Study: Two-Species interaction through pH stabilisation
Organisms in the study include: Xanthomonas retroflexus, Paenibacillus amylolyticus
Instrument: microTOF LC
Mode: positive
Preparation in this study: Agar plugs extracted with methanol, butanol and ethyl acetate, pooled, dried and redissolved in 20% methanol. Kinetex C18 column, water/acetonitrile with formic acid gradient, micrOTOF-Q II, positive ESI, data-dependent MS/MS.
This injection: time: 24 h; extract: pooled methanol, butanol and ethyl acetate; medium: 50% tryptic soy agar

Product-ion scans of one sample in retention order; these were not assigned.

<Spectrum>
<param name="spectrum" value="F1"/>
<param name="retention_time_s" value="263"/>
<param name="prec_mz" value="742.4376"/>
<x>127.088 155.083 183.150 211.146 217.135 231.172 245.131 284.142 302.151 324.229 370.212 371.209 399.202 441.307 442.311 484.290 512.285 597.377</x>
<intensity>19 46 70 100 19 40 15 39 31 68 14 18 36 94 17 27 28 16</intensity>
</Spectrum>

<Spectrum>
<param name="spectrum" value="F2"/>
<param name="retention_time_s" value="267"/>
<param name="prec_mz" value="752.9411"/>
<x>211.145 263.141 264.143 308.199 360.193 361.196 409.242 638.351</x>
<intensity>4 60 9 4 100 21 3 4</intensity>
</Spectrum>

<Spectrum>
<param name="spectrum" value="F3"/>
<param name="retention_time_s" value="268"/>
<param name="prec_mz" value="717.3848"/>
<x>169.135 217.135 245.117 246.117 292.130 296.197 310.142 342.183 381.215 382.214 409.208 410.211 427.269 455.267 480.285 508.276 583.322 584.329</x>
<intensity>25 9 100 22 14 10 27 20 44 9 67 17 9 20 15 27 34 11</intensity>
</Spectrum>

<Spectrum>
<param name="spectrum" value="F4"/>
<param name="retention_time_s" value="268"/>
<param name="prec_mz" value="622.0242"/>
<x>269.937 287.949 289.951 309.958 311.952 331.954 349.959 351.961 393.971 413.976 415.974 455.986 475.993 477.987 540.006 541.004 558.016 622.029</x>
<intensity>2 2 2 2 1 2 2 2 6 3 2 3 5 6 17 2 5 100</intensity>
</Spectrum>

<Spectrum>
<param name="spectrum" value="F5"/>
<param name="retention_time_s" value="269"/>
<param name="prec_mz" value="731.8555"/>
<x>129.103 166.089 169.133 181.103 209.096 217.135 218.134 226.156 263.140 264.143 326.177 340.136 360.190 389.218 409.213 459.204 714.378 715.387</x>
<intensity>5 5 5 5 4 18 5 29 100 10 5 11 7 5 5 5 4 4</intensity>
</Spectrum>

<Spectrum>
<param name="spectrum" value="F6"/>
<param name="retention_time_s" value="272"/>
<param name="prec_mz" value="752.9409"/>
<x>183.150 211.146 263.140 264.143 308.197 360.193 361.197 409.243 638.353</x>
<intensity>3 3 54 8 4 100 20 4 4</intensity>
</Spectrum>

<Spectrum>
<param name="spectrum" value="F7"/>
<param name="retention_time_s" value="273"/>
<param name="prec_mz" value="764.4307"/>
<x>183.150 195.116 211.146 263.141 264.145 308.198 360.192 361.196 362.199 382.174 527.798 528.302 658.870 707.395 707.897 708.391 708.904</x>
<intensity>14 4 14 50 6 6 100 20 5 8 4 3 3 18 16 6 4</intensity>
</Spectrum>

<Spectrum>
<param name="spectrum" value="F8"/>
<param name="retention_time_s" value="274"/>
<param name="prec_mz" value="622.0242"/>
<x>287.950 289.945 290.929 311.951 331.955 349.963 393.969 413.981 415.971 455.987 457.978 475.992 477.987 478.992 540.006 541.008 558.018 622.030</x>
<intensity>2 2 2 2 3 2 6 3 3 3 1 5 6 2 19 2 5 100</intensity>
</Spectrum>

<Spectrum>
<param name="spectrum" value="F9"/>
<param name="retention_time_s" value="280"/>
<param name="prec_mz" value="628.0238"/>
<x>136.076 155.081 169.134 181.097 183.149 197.130 231.171 258.100 264.135 275.102 292.130 293.133 310.212 326.175 404.145 421.172 422.169 511.303</x>
<intensity>95 12 58 80 12 27 38 17 18 30 100 17 12 11 12 42 12 12</intensity>
</Spectrum>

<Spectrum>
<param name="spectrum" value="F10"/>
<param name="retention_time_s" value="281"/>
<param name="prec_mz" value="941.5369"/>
<x>136.077 169.134 181.098 197.130 211.146 231.173 258.106 275.104 292.130 293.133 310.211 324.230 421.172 422.171 441.307 615.868 730.378 730.957</x>
<intensity>45 18 32 16 17 18 14 16 100 16 11 13 83 15 36 14 13 10</intensity>
</Spectrum>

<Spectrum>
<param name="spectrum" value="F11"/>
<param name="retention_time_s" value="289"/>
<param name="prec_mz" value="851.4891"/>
<x>169.135 183.150 197.129 211.146 231.172 324.229 338.136 409.210 410.214 437.204 438.206 441.308 461.271 510.804 550.287 607.308 615.873 616.850</x>
<intensity>50 17 11 24 44 16 54 59 13 100 23 25 10 9 25 12 9 9</intensity>
</Spectrum>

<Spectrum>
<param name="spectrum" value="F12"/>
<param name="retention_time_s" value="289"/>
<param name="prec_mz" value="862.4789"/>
<x>169.134 183.150 211.146 231.172 324.229 338.136 409.209 410.215 437.205 438.205 441.308 500.289 550.286 649.818 740.891 741.390 754.887 755.388</x>
<intensity>77 36 36 55 24 70 67 21 100 23 22 30 21 25 22 19 29 19</intensity>
</Spectrum>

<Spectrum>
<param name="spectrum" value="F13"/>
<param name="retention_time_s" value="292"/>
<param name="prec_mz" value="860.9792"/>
<x>169.135 183.150 197.130 211.146 231.173 324.231 338.136 409.211 410.214 437.205 438.207 441.308 550.288 551.292 649.818 741.937 812.449 812.958</x>
<intensity>81 31 13 24 49 20 60 54 14 100 17 33 23 13 18 14 12 13</intensity>
</Spectrum>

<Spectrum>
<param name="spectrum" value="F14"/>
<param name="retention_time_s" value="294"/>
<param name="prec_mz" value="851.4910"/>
<x>169.135 183.151 197.128 211.146 231.172 310.211 324.229 338.135 339.139 409.208 410.216 437.202 438.203 441.306 461.270 550.285 607.307 615.874</x>
<intensity>42 19 12 26 41 9 16 48 9 53 11 100 25 24 8 21 7 8</intensity>
</Spectrum>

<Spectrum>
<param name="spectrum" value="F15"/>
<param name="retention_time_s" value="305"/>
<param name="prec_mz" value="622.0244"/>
<x>125.994 245.941 269.939 289.944 311.947 331.957 351.958 393.971 413.978 415.974 455.989 457.983 475.995 477.987 540.006 541.010 558.016 622.030</x>
<intensity>2 1 2 2 1 3 2 5 2 3 3 1 4 5 17 1 6 100</intensity>
</Spectrum>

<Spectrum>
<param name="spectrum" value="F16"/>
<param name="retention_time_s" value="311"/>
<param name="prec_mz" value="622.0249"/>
<x>125.992 245.940 269.939 289.944 290.931 311.951 331.957 351.961 393.973 413.975 415.975 455.986 475.991 477.987 540.007 541.007 558.015 622.030</x>
<intensity>1 1 2 3 2 2 2 2 4 2 2 2 5 6 16 1 5 100</intensity>
</Spectrum>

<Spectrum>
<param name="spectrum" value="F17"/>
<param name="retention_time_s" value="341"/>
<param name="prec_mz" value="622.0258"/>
<x>269.938 287.952 289.945 291.937 331.956 351.957 352.942 393.971 413.972 415.973 455.985 457.984 475.994 477.987 540.004 541.008 558.017 622.030</x>
<intensity>2 1 2 1 3 3 1 4 2 3 4 1 3 8 17 2 5 100</intensity>
</Spectrum>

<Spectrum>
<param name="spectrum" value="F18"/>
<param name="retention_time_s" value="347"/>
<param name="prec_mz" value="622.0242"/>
<x>269.938 287.950 289.948 290.931 331.954 333.953 349.964 351.962 393.970 413.979 415.972 455.988 475.991 477.990 540.005 541.007 558.019 622.030</x>
<intensity>2 1 2 2 3 1 2 2 5 3 2 3 5 6 15 2 6 100</intensity>
</Spectrum>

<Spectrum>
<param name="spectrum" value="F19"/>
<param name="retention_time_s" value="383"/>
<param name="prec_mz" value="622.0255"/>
<x>125.990 269.933 289.950 309.956 329.963 331.952 351.964 353.957 393.969 413.976 415.968 455.991 475.996 477.985 540.007 541.002 558.015 622.029</x>
<intensity>1 1 1 2 1 4 1 1 5 2 2 3 3 6 15 1 4 100</intensity>
</Spectrum>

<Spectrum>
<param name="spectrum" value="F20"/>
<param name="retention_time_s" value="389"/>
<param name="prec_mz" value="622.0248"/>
<x>269.939 287.949 289.946 311.950 331.955 351.963 373.965 393.970 413.973 415.971 416.964 455.984 475.996 477.987 540.004 541.008 558.012 622.029</x>
<intensity>1 1 2 1 4 2 1 4 2 3 1 4 5 6 16 2 6 100</intensity>
</Spectrum>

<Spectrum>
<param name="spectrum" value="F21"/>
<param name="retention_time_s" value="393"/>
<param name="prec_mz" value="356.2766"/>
<x>96.081 142.087 310.276 311.281</x>
<intensity>11 27 100 19</intensity>
</Spectrum>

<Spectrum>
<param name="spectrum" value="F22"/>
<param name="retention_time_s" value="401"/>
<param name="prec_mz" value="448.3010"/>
<x>107.049 135.069 188.113 216.103 234.113 235.117 262.111 280.119 402.299 403.304</x>
<intensity>6 5 6 10 43 8 10 4 100 23</intensity>
</Spectrum>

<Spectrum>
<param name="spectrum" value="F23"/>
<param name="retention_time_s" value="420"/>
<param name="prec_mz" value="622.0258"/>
<x>269.934 289.948 290.928 329.963 331.955 333.950 351.963 353.956 393.970 413.974 415.973 455.988 475.992 477.989 540.007 541.003 558.014 622.029</x>
<intensity>2 3 1 1 2 2 2 1 4 4 3 4 4 5 16 2 6 100</intensity>
</Spectrum>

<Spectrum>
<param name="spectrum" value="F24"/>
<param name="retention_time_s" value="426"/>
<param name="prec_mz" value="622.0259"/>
<x>245.939 247.936 269.941 287.947 289.944 331.950 351.961 373.963 393.968 413.979 415.972 455.984 475.995 477.988 540.004 541.006 558.013 622.028</x>
<intensity>3 2 2 2 2 4 2 2 4 2 4 3 4 6 17 3 5 100</intensity>
</Spectrum>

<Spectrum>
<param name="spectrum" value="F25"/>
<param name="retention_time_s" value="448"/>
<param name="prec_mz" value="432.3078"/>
<x>172.114 200.107 218.118 219.121 246.113 264.127 386.306 387.308 388.312 432.311</x>
<intensity>17 14 56 6 8 5 100 28 5 12</intensity>
</Spectrum>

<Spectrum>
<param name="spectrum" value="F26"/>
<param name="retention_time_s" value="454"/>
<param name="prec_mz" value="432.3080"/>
<x>172.113 200.109 218.119 219.121 246.112 264.127 386.306 387.307 388.311 432.311</x>
<intensity>13 16 55 6 10 5 100 28 4 13</intensity>
</Spectrum>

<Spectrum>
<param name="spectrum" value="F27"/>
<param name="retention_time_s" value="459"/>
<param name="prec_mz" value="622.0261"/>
<x>245.937 247.930 287.948 289.941 290.928 331.955 351.959 353.949 393.971 413.976 415.972 455.987 475.993 477.987 540.006 541.003 558.016 622.030</x>
<intensity>1 1 1 2 2 5 3 2 4 2 2 4 4 6 17 2 5 100</intensity>
</Spectrum>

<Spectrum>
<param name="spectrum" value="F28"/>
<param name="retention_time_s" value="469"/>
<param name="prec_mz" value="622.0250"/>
<x>245.938 269.944 274.933 289.946 329.960 331.955 349.968 351.967 393.973 413.975 415.970 455.988 475.996 477.986 540.005 541.008 558.020 622.029</x>
<intensity>2 3 2 2 2 4 2 3 5 3 4 4 3 7 16 2 5 100</intensity>
</Spectrum>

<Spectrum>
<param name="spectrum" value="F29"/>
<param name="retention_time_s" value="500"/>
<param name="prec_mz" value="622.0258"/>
<x>269.935 287.951 289.945 311.948 331.957 351.966 371.967 393.973 413.979 415.969 455.987 475.992 477.987 540.004 541.002 558.013 619.432 622.028</x>
<intensity>2 1 2 2 3 2 1 6 3 2 3 5 8 16 2 5 2 100</intensity>
</Spectrum>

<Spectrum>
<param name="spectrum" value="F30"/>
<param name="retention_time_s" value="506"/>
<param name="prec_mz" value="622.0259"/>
<x>274.931 287.945 289.948 290.930 331.955 351.959 373.966 393.973 413.975 415.970 455.986 475.991 477.984 478.981 540.007 541.006 558.017 622.028</x>
<intensity>2 2 2 2 2 2 2 4 3 4 4 5 7 1 19 2 6 100</intensity>
</Spectrum>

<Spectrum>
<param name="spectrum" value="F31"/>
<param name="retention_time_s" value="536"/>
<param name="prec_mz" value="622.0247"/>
<x>125.992 287.949 289.945 311.953 331.956 351.961 393.969 395.966 411.979 413.979 415.972 455.987 475.993 477.989 540.006 541.002 558.017 622.030</x>
<intensity>2 2 3 2 4 2 3 2 2 3 3 3 3 5 15 3 5 100</intensity>
</Spectrum>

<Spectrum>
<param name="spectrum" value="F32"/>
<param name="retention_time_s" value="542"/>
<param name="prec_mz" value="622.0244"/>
<x>247.929 289.945 331.953 351.961 393.969 413.977 415.973 455.986 475.992 477.988 540.004 541.009 558.015 622.030</x>
<intensity>2 1 3 2 5 3 2 3 5 6 16 1 5 100</intensity>
</Spectrum>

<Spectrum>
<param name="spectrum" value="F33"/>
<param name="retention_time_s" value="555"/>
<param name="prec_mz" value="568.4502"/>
<x>123.117 311.293 312.298 368.353 369.354 370.357 568.456</x>
<intensity>9 38 6 100 30 5 9</intensity>
</Spectrum>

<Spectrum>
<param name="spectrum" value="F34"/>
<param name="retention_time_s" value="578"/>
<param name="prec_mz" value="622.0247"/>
<x>287.950 289.946 290.930 309.951 331.956 333.949 351.965 393.973 413.976 415.967 455.993 475.995 477.987 478.991 540.007 541.009 558.022 622.030</x>
<intensity>2 3 2 2 3 1 3 3 2 3 2 4 6 1 16 2 6 100</intensity>
</Spectrum>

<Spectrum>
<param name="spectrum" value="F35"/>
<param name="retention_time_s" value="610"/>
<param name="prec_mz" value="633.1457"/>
<x>223.064 225.050 227.042 267.000 268.997 281.049 283.046 285.009 286.014 287.008 299.062 300.066 301.060 355.068 356.071 357.068 358.068 633.149</x>
<intensity>14 10 7 7 9 8 8 12 8 7 12 8 12 18 18 26 9 100</intensity>
</Spectrum>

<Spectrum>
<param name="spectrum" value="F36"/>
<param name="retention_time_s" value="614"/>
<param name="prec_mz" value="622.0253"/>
<x>267.943 274.934 288.934 289.947 290.930 311.948 331.952 351.961 393.972 413.976 415.968 455.989 475.995 477.988 540.005 541.004 558.014 622.029</x>
<intensity>2 1 1 2 1 2 3 2 4 2 3 3 3 6 14 2 5 100</intensity>
</Spectrum>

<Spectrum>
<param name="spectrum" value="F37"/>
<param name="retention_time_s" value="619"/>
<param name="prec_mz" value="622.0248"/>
<x>267.942 269.938 287.948 289.944 309.953 311.946 331.958 351.962 393.970 413.977 415.976 455.988 475.994 477.988 540.006 541.003 558.015 622.029</x>
<intensity>1 2 1 2 1 1 2 1 4 3 2 2 4 6 17 2 6 100</intensity>
</Spectrum>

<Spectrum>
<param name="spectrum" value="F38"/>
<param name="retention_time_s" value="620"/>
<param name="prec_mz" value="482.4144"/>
<x>138.129 156.066 184.132 185.137 212.131 230.139 436.414 437.415 438.423 482.417</x>
<intensity>10 4 27 6 9 6 100 27 6 37</intensity>
</Spectrum>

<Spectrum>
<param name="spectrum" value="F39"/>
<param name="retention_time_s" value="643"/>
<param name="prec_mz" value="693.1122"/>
<x>234.153 401.983 402.980 417.029 693.115</x>
<intensity>5 3 4 3 100</intensity>
</Spectrum>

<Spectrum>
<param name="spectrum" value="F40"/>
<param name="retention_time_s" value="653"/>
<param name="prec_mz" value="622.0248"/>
<x>267.947 274.931 289.949 329.956 331.953 333.947 351.962 393.970 413.971 415.976 455.990 457.981 475.991 477.986 540.006 541.002 558.012 622.028</x>
<intensity>2 1 2 2 3 1 2 6 4 2 4 1 5 7 17 1 5 100</intensity>
</Spectrum>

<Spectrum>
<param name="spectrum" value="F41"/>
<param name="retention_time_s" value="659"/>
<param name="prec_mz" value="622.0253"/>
<x>204.980 243.941 287.949 290.927 331.957 351.965 393.973 413.977 415.969 455.200 455.987 475.992 477.993 540.005 558.017 583.326 619.115 622.030</x>
<intensity>2 2 2 2 2 3 5 4 3 2 4 4 5 18 5 2 2 100</intensity>
</Spectrum>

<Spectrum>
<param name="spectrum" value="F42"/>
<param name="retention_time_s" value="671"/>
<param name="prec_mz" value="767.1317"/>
<x>223.066 225.048 300.064 301.058 355.069 356.072 400.986 402.976 415.040 418.993 419.997 420.993 475.003 476.006 476.997 490.055 491.050 767.134</x>
<intensity>5 7 6 4 8 5 7 7 4 7 6 9 4 4 5 5 5 100</intensity>
</Spectrum>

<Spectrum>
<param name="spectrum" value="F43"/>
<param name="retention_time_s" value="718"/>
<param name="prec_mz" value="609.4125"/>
<x>369.211 609.417</x>
<intensity>3 100</intensity>
</Spectrum>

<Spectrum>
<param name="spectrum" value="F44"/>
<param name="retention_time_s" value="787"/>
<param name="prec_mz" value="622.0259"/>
<x>287.947 289.947 331.964 393.971 413.973 415.968 455.985 475.991 477.987 540.004 541.004 558.016 622.027</x>
<intensity>2 2 2 3 3 3 3 4 7 13 2 7 100</intensity>
</Spectrum>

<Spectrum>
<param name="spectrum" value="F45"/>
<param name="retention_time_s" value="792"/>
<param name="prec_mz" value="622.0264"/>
<x>290.925 309.951 331.953 393.972 413.975 415.975 455.988 475.995 477.991 540.004 541.007 558.016 622.029</x>
<intensity>3 3 4 4 3 3 4 7 8 21 4 4 100</intensity>
</Spectrum>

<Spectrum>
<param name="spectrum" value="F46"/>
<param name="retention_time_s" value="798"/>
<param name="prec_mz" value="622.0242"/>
<x>269.940 274.928 287.951 289.950 290.931 329.957 331.955 351.963 393.972 413.972 415.975 455.989 475.992 477.988 540.006 541.012 558.016 622.030</x>
<intensity>2 2 1 2 2 2 5 2 4 3 3 4 5 7 18 2 7 100</intensity>
</Spectrum>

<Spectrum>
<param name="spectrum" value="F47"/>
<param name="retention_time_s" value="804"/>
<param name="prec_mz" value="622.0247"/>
<x>269.938 274.935 289.947 290.931 311.947 329.960 331.956 351.957 393.970 413.972 415.974 455.985 475.994 477.989 540.006 541.008 558.016 622.029</x>
<intensity>2 1 2 1 1 1 2 2 5 3 1 4 4 6 14 2 5 100</intensity>
</Spectrum>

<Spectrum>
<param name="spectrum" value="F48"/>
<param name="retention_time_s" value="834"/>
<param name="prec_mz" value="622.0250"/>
<x>269.939 287.953 289.945 311.950 329.959 331.955 333.950 351.958 393.970 413.976 415.974 455.984 475.992 477.986 540.004 541.008 558.015 622.029</x>
<intensity>2 1 2 1 1 3 1 2 4 3 2 3 4 5 15 2 6 100</intensity>
</Spectrum>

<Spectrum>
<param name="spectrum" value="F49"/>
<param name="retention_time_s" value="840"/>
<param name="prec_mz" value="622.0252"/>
<x>287.943 289.945 290.927 311.945 329.954 331.952 351.958 373.964 393.967 413.975 415.970 455.982 475.989 477.983 540.001 541.003 558.009 622.024</x>
<intensity>1 2 1 1 1 3 2 1 5 3 3 3 3 7 16 2 5 100</intensity>
</Spectrum>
